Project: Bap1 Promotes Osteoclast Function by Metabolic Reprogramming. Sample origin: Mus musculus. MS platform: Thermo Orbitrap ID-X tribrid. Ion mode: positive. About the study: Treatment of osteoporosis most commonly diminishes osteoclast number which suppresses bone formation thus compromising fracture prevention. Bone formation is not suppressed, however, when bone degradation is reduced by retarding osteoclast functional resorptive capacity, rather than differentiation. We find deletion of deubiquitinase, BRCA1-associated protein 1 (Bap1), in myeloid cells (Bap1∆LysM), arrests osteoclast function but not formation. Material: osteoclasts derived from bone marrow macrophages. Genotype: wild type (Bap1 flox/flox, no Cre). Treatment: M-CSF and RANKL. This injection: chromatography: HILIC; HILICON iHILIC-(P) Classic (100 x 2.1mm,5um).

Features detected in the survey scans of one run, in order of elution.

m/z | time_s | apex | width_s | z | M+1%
216.171 | 452 | 1.7e5 | 13 | 1 | 10
474.274 | 452 | 1.9e4 | 9 | - | -
408.029 | 452 | 1.6e4 | 11 | - | -
232.140 | 452 | 1.6e4 | 21 | - | -
574.632 | 452 | 1.1e4 | 9 | - | -
95.086 | 452 | 7.9e3 | 43 | - | -
566.353 | 452 | 7.8e3 | 11 | - | -
441.271 | 452 | 7.6e3 | 40 | - | -
464.024 | 452 | 7.6e3 | 9 | - | -
237.148 | 452 | 6.6e3 | 36 | - | -
183.102 | 452 | 6.5e3 | 47 | - | -
236.164 | 452 | 4.6e3 | 19 | - | -
197.176 | 453 | 1.6e5 | 15 | 1 | 10
234.077 | 453 | 6.3e4 | 26 | - | -
531.605 | 453 | 1.6e4 | 8 | - | -
187.108 | 453 | 8.3e3 | 15 | - | -
189.123 | 453 | 7.8e3 | 15 | - | -
272.043 | 453 | 7.3e3 | 11 | - | -
142.948 | 453 | 7.0e3 | 15 | - | -
213.095 | 453 | 6.4e3 | 77 | - | -
124.084 | 453 | 4.7e3 | 23 | - | -
417.240 | 455 | 7.6e4 | 11 | 2 | 42
497.112 | 455 | 1.6e4 | 8 | - | -
389.698 | 455 | 1.5e4 | 8 | - | -
552.772 | 455 | 1.2e4 | 11 | - | -
137.096 | 455 | 1.1e4 | 79 | - | -
447.744 | 455 | 9.3e3 | 15 | - | -
227.128 | 455 | 6.4e3 | 21 | - | -
388.254 | 455 | 5.3e3 | 19 | - | -
497.259 | 457 | 4.1e4 | 11 | 2 | 49
126.022 | 457 | 3.1e4 | 21 | - | -
261.037 | 457 | 2.0e4 | 9 | - | -
162.112 | 457 | 1.2e4 | 21 | - | -
442.147 | 457 | 9.3e3 | 9 | - | -
250.051 | 457 | 8.5e3 | 49 | - | -
464.235 | 457 | 6.5e3 | 9 | - | -
203.184 | 457 | 5.9e3 | 42 | - | -
171.113 | 459 | 1.2e5 | 21 | - | -
674.815 | 459 | 9.6e4 | 9 | 2 | 62
114.066 | 459 | 9.2e4 | 13 | - | -
449.077 | 459 | 8.0e4 | 9 | 1 | 18
419.245 | 459 | 2.5e4 | 11 | 2 | 42
173.479 | 459 | 2.5e4 | 23 | - | -
456.761 | 459 | 1.4e4 | 9 | 2 | 55
120.081 | 459 | 1.4e4 | 139 | - | -
298.053 | 459 | 1.3e4 | 9 | - | -
685.805 | 459 | 1.2e4 | 9 | - | -
283.019 | 459 | 1.2e4 | 8 | - | -
225.016 | 459 | 1.0e4 | 8 | - | -
100.051 | 459 | 1.0e4 | 132 | - | -
261.156 | 459 | 9.8e3 | 8 | - | -
444.380 | 459 | 8.7e3 | 75 | - | -
98.984 | 459 | 8.2e3 | 9 | - | -
153.102 | 459 | 8.0e3 | 17 | - | -
486.298 | 461 | 6.8e4 | 13 | 2 | 57
307.122 | 461 | 2.4e4 | 19 | - | -
471.059 | 461 | 1.7e4 | 8 | - | -
447.242 | 461 | 1.6e4 | 17 | - | -
484.749 | 461 | 1.3e4 | 8 | - | -
243.074 | 461 | 1.0e4 | 13 | - | -
405.200 | 461 | 9.7e3 | 19 | - | -
588.074 | 461 | 9.6e3 | 8 | - | -
748.045 | 461 | 8.8e3 | 13 | - | -
146.165 | 461 | 7.6e3 | 17 | - | -
87.055 | 461 | 7.0e3 | 30 | - | -
483.015 | 461 | 6.6e3 | 8 | - | -
599.857 | 461 | 5.9e3 | 13 | - | -
162.128 | 461 | 5.0e3 | 17 | - | -
403.232 | 461 | 4.8e3 | 13 | - | -
277.103 | 463 | 7.4e4 | 8 | - | -
738.862 | 463 | 1.4e4 | 8 | 2 | 55
512.278 | 463 | 8.0e3 | 15 | - | -
113.060 | 463 | 6.9e3 | 30 | - | -
391.182 | 463 | 6.8e3 | 8 | - | -
269.211 | 463 | 5.6e3 | 15 | - | -
126.103 | 463 | 5.6e3 | 36 | - | -
531.408 | 463 | 5.0e3 | 15 | - | -
263.087 | 465 | 7.7e4 | 9 | - | -
654.186 | 465 | 5.9e4 | 9 | 1 | 30
351.213 | 465 | 2.8e4 | 9 | - | -
302.054 | 465 | 2.6e4 | 11 | - | -
808.373 | 465 | 1.8e4 | 8 | 3 | 181
327.597 | 465 | 1.7e4 | 8 | - | -
579.630 | 465 | 1.1e4 | 13 | 3 | 88
620.814 | 465 | 9.6e3 | 13 | - | -
179.107 | 465 | 7.4e3 | 45 | - | -
137.046 | 465 | 6.0e3 | 15 | - | -
102.091 | 465 | 5.6e3 | 27 | - | -
115.087 | 467 | 1.2e5 | 43 | - | -
192.050 | 467 | 1.7e4 | 8 | - | -
510.194 | 467 | 1.1e4 | 11 | - | -
364.183 | 467 | 7.9e3 | 8 | - | -
546.287 | 467 | 7.7e3 | 8 | - | -
399.763 | 467 | 7.5e3 | 25 | - | -
123.055 | 469 | 1.5e5 | 42 | - | -
171.113 | 469 | 1.0e5 | 26 | - | -
114.066 | 469 | 8.6e4 | 11 | - | -
683.137 | 469 | 2.3e4 | 11 | - | -
205.118 | 469 | 1.9e4 | 9 | - | -
682.887 | 469 | 1.4e4 | 21 | 2 | 128
